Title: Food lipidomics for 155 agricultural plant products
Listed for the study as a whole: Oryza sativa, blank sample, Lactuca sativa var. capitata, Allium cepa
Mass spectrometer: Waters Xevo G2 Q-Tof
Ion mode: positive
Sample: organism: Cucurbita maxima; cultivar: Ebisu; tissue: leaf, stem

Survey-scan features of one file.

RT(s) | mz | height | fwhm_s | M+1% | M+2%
407 | 874.585 | 5.2e2 | 8 | - | -
407 | 781.544 | 4.3e2 | 3 | - | -
407 | 606.554 | 4.3e2 | 4 | - | -
407 | 758.565 | 9.2e2 | 4 | - | -
407 | 1013.756 | 7.1e2 | 4 | - | -
407 | 857.506 | 6.9e2 | 2 | 58 | -
407 | 914.784 | 4.1e2 | 9 | - | -
407 | 279.162 | 3.4e2 | 4 | - | -
407 | 777.663 | 3.4e2 | 4 | - | -
407 | 409.380 | 3.2e2 | 9 | - | -
408 | 698.661 | 1.5e3 | 3 | - | -
408 | 605.541 | 1.0e3 | 4 | - | -
408 | 536.525 | 8.5e2 | 2 | - | -
408 | 855.520 | 7.7e2 | 4 | - | -
408 | 1052.835 | 7.3e2 | 5 | - | -
408 | 786.604 | 6.1e2 | 3 | - | -
408 | 809.555 | 5.2e2 | 5 | - | -
408 | 688.643 | 4.6e2 | 4 | - | -
408 | 710.486 | 4.4e2 | 3 | - | -
408 | 752.605 | 3.9e2 | 6 | - | -
408 | 759.582 | 3.1e2 | 5 | - | -
408 | 681.629 | 1.6e3 | 4 | 50 | -
408 | 750.575 | 1.1e3 | 4 | - | -
408 | 594.473 | 6.6e2 | 5 | - | -
408 | 734.593 | 6.5e2 | 8 | - | -
408 | 582.577 | 5.2e2 | 5 | - | -
408 | 760.569 | 5.1e2 | 5 | - | -
408 | 859.696 | 3.9e2 | 8 | - | -
408 | 730.689 | 3.2e2 | 6 | - | -
408 | 689.635 | 3.0e2 | 5 | - | -
409 | 1462.984 | 7.8e2 | 4 | - | -
409 | 552.442 | 7.7e2 | 8 | - | -
409 | 858.680 | 6.5e2 | 6 | - | -
409 | 700.669 | 6.4e2 | 6 | - | -
409 | 853.703 | 6.3e2 | 5 | - | -
409 | 690.524 | 4.3e2 | 3 | - | -
410 | 554.427 | 5.6e2 | 4 | - | -
410 | 1010.784 | 5.5e2 | 6 | - | -
410 | 632.603 | 5.0e2 | 5 | - | -
410 | 648.627 | 1.7e3 | 5 | 46 | -
